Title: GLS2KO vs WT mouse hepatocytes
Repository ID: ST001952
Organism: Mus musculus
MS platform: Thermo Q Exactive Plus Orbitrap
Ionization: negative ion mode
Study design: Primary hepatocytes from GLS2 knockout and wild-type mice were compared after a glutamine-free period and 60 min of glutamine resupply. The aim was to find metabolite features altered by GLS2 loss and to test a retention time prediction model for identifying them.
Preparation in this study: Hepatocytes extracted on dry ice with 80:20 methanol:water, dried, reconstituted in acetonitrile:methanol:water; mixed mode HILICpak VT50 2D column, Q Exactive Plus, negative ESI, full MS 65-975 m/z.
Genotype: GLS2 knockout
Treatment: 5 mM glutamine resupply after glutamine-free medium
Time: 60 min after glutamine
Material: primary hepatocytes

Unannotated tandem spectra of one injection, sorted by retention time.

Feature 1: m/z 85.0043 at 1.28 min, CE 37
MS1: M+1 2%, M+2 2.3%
85.0044 100; 57.9933 6

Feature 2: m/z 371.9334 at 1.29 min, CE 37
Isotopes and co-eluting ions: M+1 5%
126.9051 100

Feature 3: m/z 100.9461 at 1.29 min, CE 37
100.9461 100; 84.9512 5

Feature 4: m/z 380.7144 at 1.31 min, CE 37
126.9051 100; 380.7147 12

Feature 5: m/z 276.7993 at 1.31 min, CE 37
126.9050 100; 276.7995 84

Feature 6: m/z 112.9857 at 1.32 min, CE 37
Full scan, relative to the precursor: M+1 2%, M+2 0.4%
68.9958 100; 84.9909 5

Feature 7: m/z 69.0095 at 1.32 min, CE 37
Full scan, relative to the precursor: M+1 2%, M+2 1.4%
69.0094 100; 51.0067 5; 61.2203 2

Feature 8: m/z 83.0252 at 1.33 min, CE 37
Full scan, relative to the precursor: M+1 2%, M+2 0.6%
83.0251 100; 50.2692 1

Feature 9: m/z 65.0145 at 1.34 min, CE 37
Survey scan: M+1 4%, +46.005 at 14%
65.0144 100; 64.0066 5; 65.0684 1

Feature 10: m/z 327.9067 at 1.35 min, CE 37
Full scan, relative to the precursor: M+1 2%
126.9050 100; 72.8819 3

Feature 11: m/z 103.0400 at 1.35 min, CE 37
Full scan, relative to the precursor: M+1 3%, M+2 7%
59.0137 100; 103.0402 16; 55.5956 4; 87.5924 3

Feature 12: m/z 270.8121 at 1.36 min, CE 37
126.9051 100

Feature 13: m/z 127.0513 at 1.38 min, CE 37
126.9051 100

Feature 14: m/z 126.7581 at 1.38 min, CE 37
126.9050 100; 127.0481 1

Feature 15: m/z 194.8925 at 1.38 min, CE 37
126.9051 100; 65.8598 4; 77.1277 4; 61.3732 4; 73.6346 3; 61.3609 3; 74.5440 3

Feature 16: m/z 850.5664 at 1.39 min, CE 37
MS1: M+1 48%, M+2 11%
255.2332 100; 327.2337 84; 328.2371 77; 256.2367 51; 791.5467 40; 283.2432 37; 78.9590 35; 284.2467 29; 168.0433 12; 481.3098 10; 59.0137 9; 480.3097 8; 224.0700 8; 229.1961 6

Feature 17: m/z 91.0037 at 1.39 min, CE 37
50.0033 100; 62.8988 68; 62.0221 65

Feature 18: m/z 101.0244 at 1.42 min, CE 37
84.9513 100

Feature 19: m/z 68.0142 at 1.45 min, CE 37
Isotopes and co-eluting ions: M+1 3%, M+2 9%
68.0142 100; 50.0034 93

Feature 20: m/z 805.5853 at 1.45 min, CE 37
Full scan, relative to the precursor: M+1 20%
281.2486 100; 282.2522 65; 255.2335 52; 280.2372 33; 256.2365 32; 78.9588 32; 745.5569 27; 279.2328 24; 168.0432 4; 576.0110 3; 749.7397 3

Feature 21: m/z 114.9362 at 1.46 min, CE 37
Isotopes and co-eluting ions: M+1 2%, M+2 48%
114.9364 100; 73.0406 12; 71.0140 4

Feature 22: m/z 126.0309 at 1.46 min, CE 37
126.0308 100; 55.0298 22; 65.9987 19

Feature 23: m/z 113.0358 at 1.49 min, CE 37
68.9958 100; 72.3467 9; 61.0688 4

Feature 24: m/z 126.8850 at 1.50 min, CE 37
126.9052 100; 127.0476 1

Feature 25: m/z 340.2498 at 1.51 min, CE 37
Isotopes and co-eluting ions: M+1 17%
73.1925 100; 150.7661 84; 59.2719 78; 67.3943 72; 68.0818 68; 63.0323 66

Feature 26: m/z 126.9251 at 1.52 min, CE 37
126.9050 100

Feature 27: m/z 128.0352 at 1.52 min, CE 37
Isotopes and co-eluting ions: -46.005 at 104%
128.0352 100; 63.2669 12; 56.3875 11; 71.5737 11; 50.9283 10; 75.8687 10

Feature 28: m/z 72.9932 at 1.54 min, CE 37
72.9932 100; 64.5080 10

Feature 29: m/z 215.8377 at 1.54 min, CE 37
215.8382 100; 126.9051 47; 210.3447 3; 66.3223 2; 85.3165 2; 105.5047 2; 72.1353 2; 99.9257 2

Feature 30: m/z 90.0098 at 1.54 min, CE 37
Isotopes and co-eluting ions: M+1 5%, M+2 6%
90.0099 100; 56.5388 15; 55.8618 14

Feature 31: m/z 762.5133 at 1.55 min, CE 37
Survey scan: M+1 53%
327.2335 100; 255.2331 94; 283.2433 46; 78.9591 31; 140.0119 13; 762.5128 11; 452.2807 10; 196.0384 9; 229.1958 7; 59.0137 6

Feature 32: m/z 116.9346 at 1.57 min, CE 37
116.9347 100; 73.0294 74; 90.0099 10

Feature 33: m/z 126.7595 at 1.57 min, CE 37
126.9051 100

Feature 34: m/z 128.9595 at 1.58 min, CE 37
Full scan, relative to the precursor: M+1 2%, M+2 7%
70.5650 100; 69.6012 12; 97.3910 11; 51.9367 9; 52.8054 9; 84.1766 9; 61.5965 9; 71.9648 8; 75.9420 8

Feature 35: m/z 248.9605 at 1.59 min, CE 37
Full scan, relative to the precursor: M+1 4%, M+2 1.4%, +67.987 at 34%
112.9857 100

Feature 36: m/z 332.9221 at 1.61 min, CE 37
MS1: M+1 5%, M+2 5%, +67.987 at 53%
112.9856 100; 180.9731 6

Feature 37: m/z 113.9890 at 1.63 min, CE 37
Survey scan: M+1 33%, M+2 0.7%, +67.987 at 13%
84.9909 100; 58.5096 75; 71.4451 62; 85.9943 61; 88.8434 59; 52.5772 59; 50.7022 58; 67.9748 57

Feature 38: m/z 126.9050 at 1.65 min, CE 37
126.9051 100

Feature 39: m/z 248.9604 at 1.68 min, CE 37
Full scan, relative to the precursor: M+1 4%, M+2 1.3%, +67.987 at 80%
112.9859 100; 113.9892 96

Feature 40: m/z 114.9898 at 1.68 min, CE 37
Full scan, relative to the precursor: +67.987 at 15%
73.0406 100; 75.3893 23; 59.8134 21; 101.5395 21
